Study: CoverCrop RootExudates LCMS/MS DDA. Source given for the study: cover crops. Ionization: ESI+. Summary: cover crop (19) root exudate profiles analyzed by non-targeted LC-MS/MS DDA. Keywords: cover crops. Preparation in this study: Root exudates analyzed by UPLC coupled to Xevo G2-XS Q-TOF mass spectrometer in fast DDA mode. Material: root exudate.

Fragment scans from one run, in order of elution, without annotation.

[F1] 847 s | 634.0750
strong (>30%): 625.142 595.044 593.395 399.321 339.144 291.227 278.143 135.082

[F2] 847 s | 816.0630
strong (>30%): 816.075
medium (5-30%): 798.581 727.262 717.554 708.891 696.509 681.425 661.466 515.450 399.383 357.077 283.110 273.223

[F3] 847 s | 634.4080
strong (>30%): 634.413
medium (5-30%): 632.726 608.422 608.392 607.370 594.285 577.382 359.095 247.170 153.037 150.132

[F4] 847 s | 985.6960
strong (>30%): 985.682
weak (<5%): 981.812 941.623 779.668 737.849 726.795 523.798 404.180 365.100

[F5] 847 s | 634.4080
strong (>30%): 634.417
medium (5-30%): 599.543 346.328 337.331 145.098
weak (<5%): 629.897 607.337 505.263

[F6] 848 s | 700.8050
strong (>30%): 700.807 665.452 659.309 597.900 467.302 460.286 438.281 413.308 409.262 327.213 303.192 233.158
medium (5-30%): 642.949 255.160 57.036

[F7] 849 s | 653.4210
strong (>30%): 612.969 608.550 593.463 590.473 562.294 519.375 486.206 481.165 477.014 323.299 281.237 280.256 225.214 198.132 149.131

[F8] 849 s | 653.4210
strong (>30%): 653.426
medium (5-30%): 635.449 621.447 544.345 471.168 470.974 336.687 279.009 262.202 107.052
weak (<5%): 563.378 562.375 399.339 386.349 307.319 303.183

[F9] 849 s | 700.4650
strong (>30%): 627.908 605.901 579.910 519.313 507.436 473.221 459.295 263.186 89.060

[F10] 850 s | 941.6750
strong (>30%): 941.662
weak (<5%): 924.109 901.963 860.925 848.407 828.668 821.660 812.774 643.705 279.092 68.975

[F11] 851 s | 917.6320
strong (>30%): 917.643
medium (5-30%): 718.441 697.773 685.485 100.046
weak (<5%): 900.747 859.241 835.029 599.507 573.503

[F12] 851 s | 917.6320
strong (>30%): 917.624
medium (5-30%): 882.178 854.734 737.492 729.296 713.460 700.325 589.399 284.724 131.074 117.959

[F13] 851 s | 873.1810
strong (>30%): 873.190
medium (5-30%): 846.609 787.603 727.470 698.388 399.767
weak (<5%): 846.891 781.534 773.438 731.512 688.120 117.092

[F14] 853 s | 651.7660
strong (>30%): 640.350 638.906 607.373 525.836 497.342 484.294 429.088 409.272 331.207 185.118 179.113 97.067 91.057

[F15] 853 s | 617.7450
strong (>30%): 570.390 569.898 517.347 491.321 487.331 464.264 460.198 419.268 306.162 302.293 245.117 202.974 193.189 101.098 81.029

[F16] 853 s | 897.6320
strong (>30%): 897.633
weak (<5%): 887.165 870.041 851.668 823.498 811.582 797.326 669.583 654.090 613.415 554.911 446.295 325.212 305.226 117.092

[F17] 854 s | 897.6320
strong (>30%): 897.631
weak (<5%): 895.551 895.271 883.060 874.889 728.101 692.807 688.457 619.514 610.844 555.219 398.222 358.137 329.198 115.063

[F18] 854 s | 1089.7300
strong (>30%): 1089.723
medium (5-30%): 1082.695 1005.226 865.683 757.735 581.013 508.288 328.963 287.974

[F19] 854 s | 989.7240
strong (>30%): 989.714
medium (5-30%): 962.975 930.599 887.158 563.615 485.005 267.970

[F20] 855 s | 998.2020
strong (>30%): 936.683 914.875 687.803 438.467 296.980

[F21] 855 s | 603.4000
strong (>30%): 603.394 582.391 557.313 547.377 503.962 436.217 420.329 400.270 137.139 118.103

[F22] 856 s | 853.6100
strong (>30%): 853.601
medium (5-30%): 785.975 738.467 465.348 310.718 215.159 131.074
weak (<5%): 812.475 809.392 651.736 512.400 430.103 373.101 353.986 272.134 212.126

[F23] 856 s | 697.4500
strong (>30%): 697.459
medium (5-30%): 678.490 669.110 622.410 621.423 532.458 431.215 320.258 247.100 175.079 172.138
weak (<5%): 417.255 403.372 273.009 199.147

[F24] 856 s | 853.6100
strong (>30%): 853.598
medium (5-30%): 838.507 812.423 770.591 768.198 690.355 372.102 349.265 299.074 234.182 195.092 157.105 107.086 101.096
weak (<5%): 840.440 497.825 344.013 321.239

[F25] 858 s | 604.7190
strong (>30%): 437.219 387.358 349.952 316.001
medium (5-30%): 594.219 559.390

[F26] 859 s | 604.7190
strong (>30%): 585.413 513.498 449.161 324.178 234.156 213.153
medium (5-30%): 593.482 569.454 560.123 127.114 115.074

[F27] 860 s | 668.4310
strong (>30%): 621.408 586.979 395.039 272.184 266.991 205.023 166.120

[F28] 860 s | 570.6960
strong (>30%): 423.095 418.302 371.248 371.240 371.221 356.967 266.122 133.086 131.087 85.099
medium (5-30%): 537.420 532.546 411.230 410.144 327.200 104.105

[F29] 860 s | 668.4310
strong (>30%): 537.322 505.354 324.203 239.026 175.135
medium (5-30%): 651.568 615.479 607.562 603.164 601.106 586.975 427.294 356.059 167.102

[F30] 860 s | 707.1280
strong (>30%): 707.136
medium (5-30%): 671.573 663.456 663.433 615.406 608.404 607.393 551.318 545.460 503.021 487.317 441.295 418.363 101.118 71.085

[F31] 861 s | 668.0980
strong (>30%): 628.391 203.161 185.121 74.095
medium (5-30%): 633.481 622.432 563.387 548.385 431.110 430.090 429.092 355.059 311.290 272.174 271.120 257.114

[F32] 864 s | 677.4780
strong (>30%): 532.422 478.269 449.280 349.236 175.138 89.064

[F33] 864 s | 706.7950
strong (>30%): 706.805
medium (5-30%): 679.379 665.592 663.445 662.446 661.418 633.400 397.307 210.158
weak (<5%): 663.476 649.610 607.396 575.337 496.106 462.236 446.662 351.224 177.100

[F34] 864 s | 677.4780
strong (>30%): 590.938 532.479 449.870 384.961 375.362 371.239 368.243 362.232 313.235 312.069 265.216 223.102 213.160

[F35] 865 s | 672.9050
strong (>30%): 648.752 637.703 602.273 510.452 460.271 419.272 271.100 199.096
medium (5-30%): 583.499 542.429 517.427 514.289 453.015 399.284 347.297 250.953 137.133 133.084

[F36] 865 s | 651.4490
strong (>30%): 446.295 317.164
medium (5-30%): 651.450 645.453 625.395 561.901 551.322 495.338 474.113 446.328 350.716 342.220 324.182 302.208 292.176 223.086 158.128 147.064

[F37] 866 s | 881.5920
strong (>30%): 881.595
medium (5-30%): 874.625 874.094 800.903 797.313 645.752 523.005 474.347 470.159 419.724 369.368 349.245 312.262 311.328 227.202 224.168

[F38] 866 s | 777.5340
strong (>30%): 777.529
medium (5-30%): 753.544 742.652 719.474 715.628 693.496 640.406 602.412 587.423 551.493 525.289 480.815 409.277 386.322 341.137 115.085 101.061
weak (<5%): 185.119

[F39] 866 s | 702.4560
strong (>30%): 702.461
medium (5-30%): 697.697 662.614 620.941 580.657 573.507 572.486 527.388 486.836 386.120 374.895 337.227 177.108 175.131

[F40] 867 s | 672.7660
strong (>30%): 672.763
medium (5-30%): 539.756 459.290 409.261 305.091 283.171 267.060 235.126 117.107 106.957

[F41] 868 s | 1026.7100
strong (>30%): 1026.702
medium (5-30%): 872.380 370.308 339.729 251.993

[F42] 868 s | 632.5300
strong (>30%): 632.538 571.490 550.918
medium (5-30%): 597.543 588.504 550.947 543.479 339.087

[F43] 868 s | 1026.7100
strong (>30%): 1026.712
medium (5-30%): 956.011 706.094 698.989 295.230

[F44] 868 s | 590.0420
strong (>30%): 579.987 544.368 536.106 531.471 529.725 490.941 459.469 444.710 432.965 233.197 213.075 121.097

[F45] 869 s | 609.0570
strong (>30%): 609.059 582.286
medium (5-30%): 517.255 497.278 437.264 388.073 319.212 313.191 240.174 173.138

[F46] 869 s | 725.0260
strong (>30%): 711.915 708.468 685.455 606.594 598.594 572.981 491.326 481.422 425.392 422.224 401.373 316.177 300.833 276.019 270.243 245.108 230.148 120.985

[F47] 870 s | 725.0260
strong (>30%): 707.658 685.442 667.439 556.141 371.241 301.083
medium (5-30%): 703.114 696.951 318.208 269.252 260.091 173.117

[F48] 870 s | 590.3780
strong (>30%): 499.131 495.310 488.080 373.206 361.066 319.070 239.230 229.077 192.943

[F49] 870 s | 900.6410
strong (>30%): 900.637 818.956 815.951 790.595 789.865 697.430 669.441 650.971 452.961 390.325 360.241 308.964 273.179 245.041 244.165 215.142 100.114 69.068

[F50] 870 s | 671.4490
strong (>30%): 637.886 635.501 631.396 610.532 554.874 554.380 518.065 497.885 482.820 431.082 411.338 379.233 350.212 330.190 309.186 272.156 259.166 85.100

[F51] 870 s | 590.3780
strong (>30%): 555.395 517.303 392.662 363.173 253.141 137.141

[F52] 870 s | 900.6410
strong (>30%): 893.125 853.594 851.598 841.773 818.971 754.844 560.410 558.540 446.280 418.779 387.244 305.979 302.217 293.215 186.133 176.137 85.080

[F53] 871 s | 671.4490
strong (>30%): 417.147 311.332
medium (5-30%): 671.455 632.194 630.342 597.908 583.511 525.340 486.121 478.302 467.703 392.203 266.179 177.116 168.989 161.134 147.073 109.098

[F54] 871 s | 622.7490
strong (>30%): 604.418 518.349 489.335 408.273 246.086
medium (5-30%): 600.068 588.483 583.436 438.295 305.091

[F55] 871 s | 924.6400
strong (>30%): 924.642
medium (5-30%): 896.096 868.577 791.364 686.238 651.535 479.166 355.239

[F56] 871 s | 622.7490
strong (>30%): 605.589 581.223 537.313 519.296 468.210 467.321 460.802 433.292 291.225 179.135

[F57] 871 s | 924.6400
strong (>30%): 924.630
medium (5-30%): 896.877 672.605 667.521 519.534 314.236
weak (<5%): 832.588 687.220 629.458 473.940

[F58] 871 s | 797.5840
strong (>30%): 797.588
medium (5-30%): 793.013 769.499 715.983 713.545 650.383 335.023 319.155 262.252
weak (<5%): 756.464 607.535 558.890 312.337

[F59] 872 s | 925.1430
strong (>30%): 884.996 880.637 628.131 626.078 422.265 396.434

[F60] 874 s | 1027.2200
strong (>30%): 989.707 974.053 757.970 667.411 642.727

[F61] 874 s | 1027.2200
strong (>30%): 1020.119 1012.697 856.570 828.467 749.632 430.311 269.288 81.031

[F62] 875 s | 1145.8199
strong (>30%): 1112.288 810.628 735.212 465.243 462.166 243.128
medium (5-30%): 1138.282 1126.280 1105.028 1058.901 753.642 665.004 445.124 247.168

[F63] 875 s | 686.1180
strong (>30%): 668.344 629.067 627.528 623.318 585.374 557.461 523.486 442.326 438.755 431.103 352.703 281.055 245.159 233.191 233.175 230.142 221.091 193.162

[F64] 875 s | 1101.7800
strong (>30%): 1101.773
medium (5-30%): 1062.898 1060.957 1039.936 948.848 903.631 650.462
weak (<5%): 1096.263 1019.942 1017.942 764.487 756.171 746.242 738.675

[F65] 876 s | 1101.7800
strong (>30%): 1095.482 1085.580 1035.816 976.311 954.658 726.148 371.099

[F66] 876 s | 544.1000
strong (>30%): 253.922 231.092

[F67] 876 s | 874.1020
strong (>30%): 874.092
medium (5-30%): 853.553 789.550 715.481 705.438 701.499 542.134 371.261
weak (<5%): 846.628 773.444 730.564 484.983 476.366 368.217 149.026

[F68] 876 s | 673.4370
strong (>30%): 673.447
medium (5-30%): 647.405
weak (<5%): 622.415 589.423 482.277 460.277 265.159 233.079 97.100

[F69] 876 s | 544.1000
strong (>30%): 525.944 498.152 463.195 417.226 342.168 230.069 199.168 164.914

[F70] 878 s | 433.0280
strong (>30%): 415.036 326.967
medium (5-30%): 416.040 415.053 329.967 328.970 327.979 327.967 161.081 145.027 73.046
weak (<5%): 402.986 374.185 327.954 159.003

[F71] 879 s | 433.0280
strong (>30%): 415.042 327.969 326.972 326.957
medium (5-30%): 417.016 416.040 401.984 328.977 328.962 326.990 258.156 237.179 233.180 148.071 147.073 73.048
weak (<5%): 326.841 203.070

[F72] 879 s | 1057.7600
strong (>30%): 1057.757
medium (5-30%): 972.766 964.889 881.682 736.237 671.529 218.917

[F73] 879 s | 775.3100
strong (>30%): 760.957 756.502 755.781 685.599 371.105 252.867 133.085
medium (5-30%): 735.938 475.261 454.980 394.222 355.075

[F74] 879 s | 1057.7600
strong (>30%): 1016.932 713.480 707.133 610.075 564.502 273.152
